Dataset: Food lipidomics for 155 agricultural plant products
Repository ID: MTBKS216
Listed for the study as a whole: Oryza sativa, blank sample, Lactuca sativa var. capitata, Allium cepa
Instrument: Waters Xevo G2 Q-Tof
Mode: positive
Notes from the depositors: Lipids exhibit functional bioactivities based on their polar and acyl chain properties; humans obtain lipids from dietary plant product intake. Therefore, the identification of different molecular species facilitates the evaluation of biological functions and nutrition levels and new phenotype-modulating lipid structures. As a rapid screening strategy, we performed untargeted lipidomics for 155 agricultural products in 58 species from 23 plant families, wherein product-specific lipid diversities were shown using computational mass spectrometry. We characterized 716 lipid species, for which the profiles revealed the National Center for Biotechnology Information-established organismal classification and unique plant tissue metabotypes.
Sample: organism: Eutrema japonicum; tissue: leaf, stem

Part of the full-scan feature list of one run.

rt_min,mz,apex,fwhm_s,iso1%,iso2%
6.57,782.559,7.7e2,4,-,-
6.57,780.551,5.6e2,6,-,-
6.57,873.732,3.6e2,4,-,-
6.57,579.543,3.2e2,4,-,-
6.57,872.720,3.0e2,2,-,-
6.58,896.710,6.0e2,2,-,-
6.58,782.651,4.0e2,4,-,-
6.59,689.494,1.2e3,6,-,-
6.59,607.585,1.1e3,7,-,-
6.59,606.596,9.8e2,4,-,-
6.59,680.612,5.8e2,4,-,-
6.59,763.594,5.6e2,3,-,-
6.59,695.450,5.4e2,4,-,-
6.59,1437.985,5.4e2,3,-,-
6.59,151.123,3.1e2,17,-,-
6.59,634.576,1.2e3,6,60,-
6.59,1095.015,6.9e2,3,70,-
6.59,620.570,5.6e2,4,-,-
6.59,581.464,3.2e2,4,-,-
6.59,392.289,2.9e2,8,-,-
6.60,573.492,7.3e2,3,-,-
6.60,758.557,5.2e2,4,-,-
6.60,785.607,4.0e2,3,-,-
6.60,718.541,3.0e2,6,-,-
6.61,696.682,9.7e2,5,51,-
6.61,787.605,3.6e2,5,-,-
6.62,779.535,6.3e2,10,-,-
6.62,783.575,5.1e2,6,-,-
6.63,885.737,3.9e2,7,-,-
6.64,170.132,6.7e2,5,-,-
6.64,1032.816,4.8e2,4,-,-
6.64,599.505,4.0e2,2,-,-
6.64,694.437,2.9e2,5,-,-
6.64,397.379,5.8e2,2,-,-
6.64,1436.966,2.9e2,3,-,-
6.65,884.727,5.1e2,2,-,-
6.65,155.113,3.7e2,7,-,-
6.65,151.127,3.4e2,3,-,-
6.65,1460.928,3.1e2,2,-,-
6.65,720.664,2.9e2,2,-,-
6.65,188.959,6.6e2,1,-,-
6.65,689.493,1.2e3,7,-,-
6.65,391.285,1.1e3,3,-,-
6.65,709.688,1.0e3,3,-,-
6.65,697.483,7.5e2,3,-,-
6.65,865.676,6.9e2,3,-,-
6.65,671.460,5.9e2,3,-,-
6.65,757.558,5.5e2,5,66,-
6.65,1058.864,3.4e2,2,-,-
6.66,190.959,6.3e2,4,-,-
6.66,1058.820,4.6e2,3,-,-
6.66,882.679,4.4e2,2,-,-
6.66,1446.936,3.5e2,3,-,-
6.66,924.707,3.3e2,4,-,-
6.66,711.453,3.3e2,2,-,-
6.66,862.707,6.0e2,2,-,-
6.66,783.594,2.9e2,1,-,-
6.66,1437.965,2.8e2,3,-,-
6.67,1059.854,5.1e2,1,-,-
6.67,716.515,1.1e3,2,-,-
6.67,711.479,9.9e2,11,-,-
6.67,553.434,9.9e2,3,-,-
6.67,887.750,8.4e2,2,-,-
6.67,865.711,6.5e2,2,23,-
6.67,188.958,6.1e2,2,-,-
6.67,158.157,2.8e2,2,-,-
6.68,183.150,7.8e2,2,-,-
6.68,1462.992,7.5e2,2,-,-
6.68,893.547,6.3e2,10,-,-
6.68,338.326,3.9e2,1,-,-
6.68,780.556,7.6e2,3,42,-
6.68,279.159,4.9e2,2,-,-
6.68,595.472,4.3e2,9,-,-
6.69,1058.802,9.0e2,2,-,-
6.69,709.700,6.0e2,3,-,-
6.69,581.476,3.2e2,3,-,-
6.69,1440.972,3.0e2,1,-,-
6.69,719.461,3.0e2,8,-,-
6.69,930.604,2.8e2,2,-,-
6.69,910.742,9.5e2,5,42,-
6.69,861.725,8.6e2,1,-,-
6.69,1058.829,7.7e2,5,61,-
6.70,712.491,1.1e3,2,-,-
6.70,1464.978,8.8e2,2,-,-
6.70,693.451,8.3e2,9,27,-
6.70,1439.967,5.8e2,2,-,-
6.70,190.956,7.7e2,3,-,-
6.70,1438.992,7.2e2,2,-,-
6.70,1059.852,6.7e2,2,-,-
6.70,142.123,3.8e2,2,-,-
6.70,209.079,3.1e2,2,-,-
6.71,1462.947,7.3e2,3,-,-
6.71,781.546,5.3e2,3,-,-
6.71,758.550,3.8e2,3,-,-
6.71,1460.962,3.5e2,7,-,-
6.71,147.932,6.8e2,2,-,-
6.71,886.762,6.7e2,3,-,-
6.71,671.447,4.7e2,3,-,-
6.71,149.027,4.2e2,2,-,-
6.71,892.535,3.3e2,3,-,-
